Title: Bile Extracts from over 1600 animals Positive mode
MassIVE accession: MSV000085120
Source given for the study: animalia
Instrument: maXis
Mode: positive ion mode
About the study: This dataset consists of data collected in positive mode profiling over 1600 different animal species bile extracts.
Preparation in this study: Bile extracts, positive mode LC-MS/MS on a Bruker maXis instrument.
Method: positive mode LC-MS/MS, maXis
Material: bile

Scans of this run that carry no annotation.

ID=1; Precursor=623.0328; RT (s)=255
269.937 → 4
287.946 → 5
289.943 → 6
290.928 → 4
291.935 → 4
329.958 → 4
331.954 → 11
333.947 → 4
351.959 → 9
353.959 → 4
373.962 → 4
393.970 → 24
395.967 → 5
413.977 → 14
415.971 → 14
416.961 → 4
455.988 → 21
457.982 → 6
475.994 → 26
477.990 → 39
478.983 → 5
540.006 → 100
541.011 → 13
558.017 → 34
559.020 → 4
623.031 → 97

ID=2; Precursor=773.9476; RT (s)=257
319.242 → 3
337.251 → 18
338.254 → 5
462.265 → 100
463.270 → 30
464.267 → 9
480.276 → 45
481.280 → 14
482.276 → 4
498.287 → 28
499.290 → 7
516.299 → 10
517.301 → 3

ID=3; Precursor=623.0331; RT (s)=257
269.935 → 4
287.946 → 4
289.943 → 6
290.928 → 5
291.938 → 5
329.955 → 4
331.952 → 11
333.947 → 5
351.958 → 7
352.943 → 4
353.956 → 4
373.966 → 4
393.969 → 23
395.968 → 4
413.976 → 13
415.972 → 13
416.963 → 4
455.988 → 20
457.984 → 7
475.994 → 21
477.989 → 37
478.987 → 5
540.006 → 100
541.004 → 12
558.015 → 31
559.022 → 4
623.032 → 100

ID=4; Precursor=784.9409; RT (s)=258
319.244 → 5
337.251 → 17
338.255 → 6
395.241 → 4
413.266 → 8
462.266 → 82
463.269 → 25
464.265 → 5
480.279 → 32
481.279 → 13
482.288 → 4
484.247 → 4
498.289 → 20
499.306 → 4
502.259 → 10
503.262 → 3
516.298 → 6
517.305 → 3
520.270 → 18
521.273 → 7
522.273 → 4
538.136 → 4
538.279 → 100
539.279 → 31
540.280 → 8

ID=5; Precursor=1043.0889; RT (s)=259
337.250 → 6
462.266 → 51
463.257 → 16
464.271 → 5
480.277 → 58
481.284 → 22
482.278 → 6
498.290 → 59
499.287 → 18
500.301 → 6
516.233 → 6
516.300 → 33
517.297 → 12
518.302 → 4
520.280 → 5
538.282 → 100
539.281 → 28
540.277 → 6
1031.593 → 30
1032.441 → 4
1032.584 → 19
1033.513 → 4
1033.592 → 11
1034.616 → 5

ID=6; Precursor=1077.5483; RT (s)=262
337.253 → 16
462.180 → 9
462.264 → 100
463.266 → 27
464.179 → 4
464.268 → 9
480.278 → 79
481.277 → 15
482.276 → 6
498.289 → 28
499.287 → 8
500.299 → 5
516.293 → 8
517.300 → 3
538.277 → 5
539.288 → 3
560.179 → 4
560.263 → 36
561.265 → 8
562.263 → 4

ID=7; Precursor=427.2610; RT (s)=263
101.105 → 5
121.069 → 5
139.107 → 5
140.080 → 6
152.133 → 5
175.115 → 6
186.133 → 5
193.124 → 6
194.113 → 5
195.066 → 5
210.153 → 9
236.214 → 5
237.142 → 7
240.169 → 7
240.200 → 7
248.162 → 7
260.148 → 5
268.186 → 7
278.214 → 6
285.004 → 5
291.198 → 7
302.150 → 5
321.208 → 8
344.203 → 5
376.237 → 5
380.157 → 6
408.214 → 5
411.272 → 6
425.253 → 23
427.264 → 100

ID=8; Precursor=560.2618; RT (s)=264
126.020 → 8
127.050 → 4
130.049 → 7
133.099 → 6
137.091 → 4
147.121 → 4
159.076 → 13
159.098 → 4
159.120 → 4
162.136 → 7
173.128 → 4
175.139 → 4
181.062 → 4
187.150 → 6
191.142 → 4
199.064 → 6
201.164 → 13
209.144 → 3
210.132 → 4
211.153 → 3
213.167 → 4
215.190 → 5
235.112 → 4
253.152 → 4
257.077 → 4
339.262 → 7
464.276 → 8
465.264 → 3
506.220 → 5
518.204 → 4
524.240 → 4
542.215 → 4
542.248 → 4
554.242 → 7
558.242 → 4
560.265 → 100

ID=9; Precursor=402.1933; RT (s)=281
95.049 → 7
101.042 → 4
105.071 → 6
107.050 → 10
107.079 → 4
109.099 → 6
116.010 → 13
119.079 → 7
120.991 → 4
121.098 → 12
123.118 → 5
130.048 → 100
131.052 → 5
135.114 → 14
140.140 → 4
149.098 → 6
151.103 → 6
156.104 → 7
162.018 → 15
163.109 → 6
164.106 → 7
165.129 → 5
177.167 → 12
200.131 → 5
209.109 → 4
209.133 → 17
227.143 → 10
229.129 → 5
237.132 → 6
240.197 → 4
276.206 → 5
277.203 → 6
293.211 → 4
294.215 → 7
308.225 → 7
399.302 → 6

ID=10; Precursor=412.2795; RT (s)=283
130.117 → 6
145.089 → 5
154.121 → 15
168.132 → 6
168.147 → 6
169.139 → 7
170.158 → 8
182.171 → 7
208.144 → 36
210.133 → 5
210.161 → 7
222.164 → 7
223.152 → 6
226.153 → 59
227.156 → 15
228.166 → 15
240.199 → 7
254.174 → 10
254.194 → 12
255.168 → 7
262.153 → 22
263.151 → 6
264.168 → 8
285.190 → 6
294.122 → 6
294.176 → 42
295.169 → 8
296.184 → 8
312.188 → 47
313.205 → 5
314.200 → 16
315.207 → 7
391.325 → 8
394.263 → 6
396.285 → 19
412.274 → 100

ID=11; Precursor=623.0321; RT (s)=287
125.989 → 5
204.973 → 3
245.940 → 4
247.929 → 4
269.935 → 3
274.922 → 3
287.946 → 6
289.945 → 9
290.925 → 6
291.938 → 6
292.922 → 4
309.950 → 6
329.960 → 6
331.951 → 13
333.950 → 4
351.958 → 8
353.958 → 7
373.960 → 4
391.979 → 5
393.969 → 23
395.963 → 6
411.979 → 4
413.978 → 19
415.969 → 13
416.962 → 3
455.988 → 26
457.981 → 6
475.993 → 25
477.990 → 42
478.975 → 5
540.006 → 100
541.011 → 13
558.020 → 34
559.020 → 6
623.031 → 94

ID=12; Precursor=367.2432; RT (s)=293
107.048 → 2
107.085 → 3
117.055 → 2
119.086 → 4
133.108 → 4
135.076 → 2
147.116 → 3
151.114 → 9
159.114 → 3
161.092 → 6
164.088 → 2
165.088 → 2
167.130 → 3
173.109 → 2
173.134 → 3
176.993 → 2
177.129 → 5
178.151 → 2
179.101 → 3
179.120 → 3
183.117 → 3
195.102 → 4
196.067 → 2
196.111 → 3
196.142 → 11
233.132 → 2
250.120 → 2
275.177 → 4
275.201 → 4
293.208 → 3
316.238 → 4
334.254 → 5
335.250 → 5
364.217 → 2
365.225 → 13
367.240 → 100

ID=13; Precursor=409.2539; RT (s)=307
100.065 → 6
119.078 → 7
121.096 → 7
137.073 → 6
147.112 → 9
151.111 → 9
164.121 → 7
169.044 → 7
170.101 → 7
194.121 → 6
220.143 → 6
225.100 → 8
229.195 → 6
231.165 → 7
251.094 → 6
267.157 → 6
284.148 → 6
286.060 → 7
293.219 → 6
299.142 → 7
306.217 → 6
307.212 → 11
312.203 → 6
322.310 → 6
324.253 → 6
326.177 → 7
355.237 → 6
356.297 → 6
358.259 → 7
376.266 → 9
391.236 → 10
391.264 → 10
407.237 → 8
407.332 → 10
409.251 → 100

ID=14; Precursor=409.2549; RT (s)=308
128.968 → 2
161.124 → 2
174.046 → 2
189.129 → 2
196.143 → 3
207.994 → 2
209.120 → 2
222.064 → 2
224.182 → 2
235.166 → 2
248.114 → 2
262.188 → 2
269.140 → 9
270.143 → 5
283.100 → 2
295.130 → 2
302.182 → 2
307.167 → 2
307.229 → 4
326.171 → 2
343.222 → 2
348.218 → 2
353.220 → 2
376.246 → 2
391.240 → 4
407.241 → 5
407.320 → 2
409.254 → 100

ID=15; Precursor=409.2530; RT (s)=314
106.983 → 1
168.859 → 1
169.092 → 1
169.111 → 1
189.132 → 1
206.113 → 1
207.150 → 1
235.133 → 1
247.091 → 1
261.099 → 1
269.094 → 1
269.133 → 7
271.119 → 1
275.202 → 1
279.166 → 1
283.157 → 1
295.111 → 1
295.153 → 3
296.160 → 1
308.230 → 1
309.166 → 2
310.215 → 1
325.164 → 1
329.195 → 1
406.262 → 1
407.201 → 6
407.238 → 13
407.309 → 1
409.252 → 100

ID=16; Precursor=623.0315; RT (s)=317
204.978 → 5
269.934 → 6
287.953 → 7
289.946 → 12
290.920 → 4
291.936 → 7
292.920 → 4
311.950 → 4
329.962 → 5
331.946 → 16
333.949 → 4
349.969 → 5
351.958 → 12
352.947 → 6
353.959 → 8
373.966 → 6
391.975 → 4
393.972 → 30
395.966 → 4
411.984 → 3
413.975 → 14
414.960 → 5
415.974 → 16
416.964 → 4
455.984 → 24
457.986 → 7
475.995 → 27
477.008 → 4
477.989 → 37
478.969 → 3
540.006 → 100
541.005 → 11
558.018 → 40
559.017 → 5
623.031 → 93

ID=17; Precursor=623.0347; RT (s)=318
245.939 → 4
247.928 → 4
267.941 → 4
269.938 → 5
274.932 → 4
287.946 → 7
289.943 → 12
290.929 → 3
291.937 → 4
309.953 → 4
329.958 → 3
331.952 → 12
333.949 → 8
351.953 → 10
352.939 → 4
353.956 → 7
367.239 → 5
373.962 → 7
393.967 → 23
395.966 → 7
411.985 → 5
413.976 → 15
415.969 → 14
416.956 → 4
455.989 → 25
457.985 → 5
475.994 → 25
476.995 → 4
477.989 → 42
478.988 → 4
540.007 → 100
541.008 → 14
558.016 → 33
559.018 → 4
602.018 → 5
623.030 → 87

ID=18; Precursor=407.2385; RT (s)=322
147.112 → 7
164.111 → 4
172.085 → 4
173.101 → 4
189.111 → 4
193.123 → 5
213.161 → 7
238.102 → 4
300.131 → 4
308.198 → 4
333.166 → 5
341.758 → 4
348.225 → 4
360.200 → 4
388.325 → 7
407.240 → 100

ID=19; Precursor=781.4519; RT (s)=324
367.246 → 15
437.191 → 100
438.195 → 24
439.195 → 4

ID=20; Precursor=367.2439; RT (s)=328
95.048 → 10
95.078 → 7
107.045 → 11
107.082 → 5
119.082 → 9
121.076 → 5
121.099 → 6
131.086 → 6
133.097 → 6
136.087 → 5
145.100 → 14
147.113 → 9
149.127 → 5
151.110 → 38
151.150 → 5
152.112 → 6
159.082 → 5
159.112 → 8
161.095 → 7
169.106 → 5
173.128 → 7
177.126 → 38
178.135 → 5
181.135 → 5
191.142 → 8
199.141 → 5
253.142 → 5
255.213 → 8
257.191 → 6
275.194 → 23
303.205 → 9
310.273 → 53
311.276 → 17
335.232 → 6
365.226 → 39
367.242 → 100

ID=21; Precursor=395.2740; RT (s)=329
122.092 → 5
142.161 → 5
144.106 → 5
155.086 → 4
179.113 → 5
192.132 → 6
197.125 → 7
209.114 → 11
265.145 → 4
287.109 → 4
307.223 → 5
344.262 → 5
377.258 → 7
379.251 → 13
380.253 → 5
393.251 → 5
395.273 → 100

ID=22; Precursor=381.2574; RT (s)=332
107.085 → 4
121.100 → 7
131.086 → 7
133.099 → 9
137.095 → 4
147.102 → 6
149.126 → 9
157.106 → 6
159.088 → 4
164.101 → 18
165.008 → 4
173.125 → 4
176.144 → 6
181.147 → 5
187.146 → 7
192.136 → 67
193.132 → 12
194.143 → 5
201.161 → 6
204.138 → 6
205.154 → 5
209.111 → 8
213.154 → 9
215.176 → 8
222.149 → 5
227.123 → 4
228.185 → 4
251.193 → 4
271.237 → 8
288.205 → 8
290.199 → 7
303.184 → 4
379.230 → 6
379.255 → 6
379.328 → 5
381.255 → 100

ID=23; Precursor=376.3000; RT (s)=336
95.083 → 16
97.099 → 19
107.083 → 21
109.098 → 97
121.100 → 12
123.116 → 10
125.096 → 35
131.082 → 8
133.099 → 14
135.082 → 9
135.115 → 28
137.096 → 10
145.100 → 15
147.111 → 10
149.132 → 24
151.111 → 20
153.089 → 10
155.107 → 45
155.139 → 13
159.114 → 14
161.131 → 9
163.111 → 16
171.116 → 8
173.115 → 100
174.115 → 8
177.125 → 25
179.139 → 8
185.125 → 9
187.128 → 12
203.124 → 21
209.157 → 16
241.177 → 15
241.195 → 11
261.098 → 14
277.211 → 31
278.219 → 9

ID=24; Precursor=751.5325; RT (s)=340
381.258 → 100
382.263 → 22
393.259 → 88
394.260 → 24
395.266 → 4

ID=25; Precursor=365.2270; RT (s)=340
105.070 → 9
119.088 → 10
173.099 → 9
177.100 → 10
179.090 → 11
181.097 → 9
192.143 → 9
194.119 → 9
209.118 → 9
213.166 → 14
235.112 → 13
239.129 → 10
265.132 → 10
277.144 → 15
290.210 → 10
304.192 → 11
304.258 → 13
304.278 → 14
310.291 → 9
332.265 → 78
333.261 → 42
334.269 → 10
337.193 → 11
363.205 → 61
365.223 → 100

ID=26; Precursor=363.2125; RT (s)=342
109.094 → 7
180.119 → 8
185.130 → 9
199.153 → 12
209.130 → 7
235.119 → 8
244.087 → 8
279.143 → 7
285.182 → 9
304.267 → 17
309.253 → 8
330.257 → 7
332.272 → 100
333.268 → 23
353.162 → 8
361.166 → 12

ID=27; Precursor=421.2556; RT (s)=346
135.113 → 47
137.045 → 44
145.087 → 44
146.982 → 37
149.128 → 38
177.117 → 36
183.966 → 47
199.143 → 66
204.060 → 37
214.153 → 56
231.055 → 52
245.229 → 39
247.086 → 53
254.198 → 36
269.136 → 100
282.168 → 44
321.122 → 62
323.178 → 45
335.186 → 62
365.318 → 37
388.272 → 67
393.277 → 53
419.280 → 71

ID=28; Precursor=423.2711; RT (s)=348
124.070 → 1
135.001 → 1
162.100 → 1
165.076 → 1
171.062 → 1
171.103 → 1
176.141 → 1
183.085 → 1
196.176 → 1
247.141 → 1
269.088 → 2
269.131 → 8
270.111 → 1
270.143 → 2
279.203 → 1
281.144 → 1
291.173 → 2
295.137 → 1
295.227 → 1
304.115 → 1
308.225 → 1
323.184 → 2
332.241 → 1
339.177 → 1
349.240 → 2
352.949 → 1
393.181 → 1
393.247 → 1
405.269 → 2
421.252 → 12
423.271 → 100

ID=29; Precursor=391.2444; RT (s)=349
115.111 → 2
135.115 → 2
145.090 → 2
148.972 → 2
149.022 → 17
149.103 → 2
160.119 → 2
162.136 → 3
174.988 → 2
192.044 → 2
201.082 → 2
212.137 → 2
233.237 → 2
245.222 → 5
256.162 → 2
263.179 → 3
263.202 → 3
263.236 → 3
284.860 → 2
290.951 → 2
299.199 → 2
308.224 → 3
317.208 → 2
332.233 → 2
337.200 → 3
338.298 → 2
354.183 → 2
355.218 → 3
369.185 → 2
374.247 → 2
389.327 → 2
391.242 → 100

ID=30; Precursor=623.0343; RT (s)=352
125.988 → 4
204.975 → 3
245.938 → 4
248.978 → 7
267.944 → 3
269.933 → 5
287.946 → 7
289.945 → 11
290.920 → 6
291.928 → 4
311.945 → 5
329.957 → 5
331.956 → 11
347.219 → 6
351.957 → 11
353.957 → 7
373.962 → 5
391.975 → 4
393.973 → 22
411.972 → 3
413.981 → 16
414.963 → 6
415.968 → 16
416.963 → 4
455.986 → 21
457.991 → 9
475.995 → 22
476.997 → 3
477.989 → 40
478.997 → 7
540.006 → 100
541.006 → 14
542.019 → 4
558.018 → 39
559.021 → 7
623.028 → 83

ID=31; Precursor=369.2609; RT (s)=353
95.079 → 12
99.080 → 12
105.067 → 33
107.047 → 10
107.068 → 8
107.082 → 9
109.096 → 21
117.067 → 8
121.097 → 13
127.110 → 8
131.079 → 8
133.103 → 24
135.076 → 9
135.116 → 17
145.101 → 12
147.114 → 33
149.133 → 9
151.110 → 100
161.132 → 27
163.108 → 29
163.146 → 9
165.127 → 15
171.115 → 15
173.117 → 10
173.132 → 10
175.142 → 9
177.127 → 10
179.141 → 48
185.135 → 14
189.127 → 12
221.155 → 10
231.208 → 10
249.215 → 11
259.200 → 10
277.217 → 61
278.218 → 13

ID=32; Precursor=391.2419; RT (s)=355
95.081 → 40
109.090 → 54
119.067 → 26
123.079 → 20
149.025 → 100
150.021 → 26
151.103 → 20
167.022 → 23
175.016 → 23
205.164 → 26
242.126 → 24
245.220 → 44
263.224 → 26
263.246 → 26
270.129 → 22
288.211 → 21
309.215 → 32
322.126 → 20
335.189 → 23
337.194 → 39
363.203 → 20

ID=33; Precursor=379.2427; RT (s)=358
118.068 → 4
133.100 → 5
135.108 → 3
137.094 → 5
139.113 → 3
173.078 → 3
184.066 → 5
189.126 → 3
193.113 → 5
196.142 → 4
197.124 → 4
209.115 → 16
239.144 → 3
247.126 → 7
248.167 → 7
263.119 → 5
278.123 → 3
279.153 → 25
280.137 → 3
280.161 → 6
316.131 → 3
335.196 → 4
346.213 → 4
346.247 → 5
346.287 → 4
347.200 → 5
350.234 → 5
350.282 → 4
360.250 → 5
369.168 → 4
377.233 → 4
379.243 → 100

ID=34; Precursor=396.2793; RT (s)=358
105.066 → 14
119.050 → 14
125.063 → 13
153.126 → 22
169.104 → 12
192.125 → 14
220.006 → 13
275.220 → 13
277.208 → 14
335.201 → 13
354.204 → 15
362.235 → 14
394.260 → 24
396.282 → 100

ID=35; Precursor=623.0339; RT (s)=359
269.938 → 5
274.925 → 5
287.944 → 4
289.941 → 11
290.924 → 7
291.934 → 4
311.946 → 5
329.960 → 4
331.953 → 16
333.947 → 4
351.958 → 11
353.953 → 6
391.969 → 5
393.971 → 23
395.967 → 4
413.977 → 13
415.968 → 11
455.988 → 20
457.984 → 8
475.997 → 25
476.994 → 3
477.991 → 36
478.996 → 5
539.862 → 4
540.005 → 100
541.001 → 10
558.018 → 30
559.024 → 4
623.030 → 99

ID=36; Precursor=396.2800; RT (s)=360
97.101 → 22
121.046 → 18
121.106 → 21
129.055 → 19
130.892 → 19
165.115 → 20
167.057 → 25
170.097 → 20
177.109 → 18
187.084 → 24
208.134 → 23
227.177 → 19
250.134 → 19
267.058 → 18
279.240 → 24
304.187 → 27
304.213 → 38
317.166 → 20
317.215 → 19
335.197 → 31
338.325 → 19
362.245 → 19
379.230 → 20
379.295 → 30
394.198 → 37
394.250 → 46
396.276 → 100

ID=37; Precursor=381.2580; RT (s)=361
95.076 → 4
117.071 → 5
123.070 → 5
153.096 → 7
157.105 → 4
158.974 → 4
181.083 → 4
181.111 → 4
193.104 → 4
209.110 → 8
225.108 → 13
226.113 → 4
234.132 → 4
235.123 → 4
253.128 → 6
263.125 → 5
265.123 → 4
281.126 → 5
282.115 → 4
282.229 → 4
288.191 → 4
317.180 → 6
319.226 → 6
320.177 → 4
335.188 → 30
347.204 → 4
353.199 → 18
358.218 → 5
377.059 → 4
379.234 → 38
381.260 → 100

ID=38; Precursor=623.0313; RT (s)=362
125.987 → 5
204.976 → 7
247.933 → 4
248.988 → 4
269.927 → 4
270.980 → 3
287.955 → 4
289.938 → 8
290.914 → 4
309.954 → 4
311.949 → 4
329.954 → 5
331.950 → 11
349.957 → 4
351.959 → 7
352.933 → 3
353.950 → 7
371.964 → 4
373.963 → 6
393.967 → 16
394.959 → 4
411.972 → 4
413.979 → 15
415.973 → 19
455.992 → 16
456.988 → 4
457.984 → 11
475.994 → 27
477.989 → 33
478.987 → 6
540.004 → 100
541.004 → 15
557.940 → 5
558.017 → 30
559.022 → 4
623.033 → 86

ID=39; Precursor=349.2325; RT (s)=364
109.039 → 3
154.080 → 4
165.126 → 4
221.114 → 5
224.085 → 3
237.145 → 5
239.125 → 43
263.097 → 4
347.212 → 16
349.231 → 100

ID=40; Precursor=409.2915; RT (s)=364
165.110 → 4
193.070 → 4
209.120 → 5
220.202 → 4
220.969 → 4
233.145 → 4
237.027 → 4
269.170 → 5
279.170 → 5
281.139 → 4
282.106 → 4
283.153 → 4
309.263 → 4
316.194 → 4
323.197 → 8
341.208 → 11
343.213 → 5
349.211 → 8
350.173 → 4
393.254 → 5
407.236 → 4
407.269 → 10
409.285 → 100
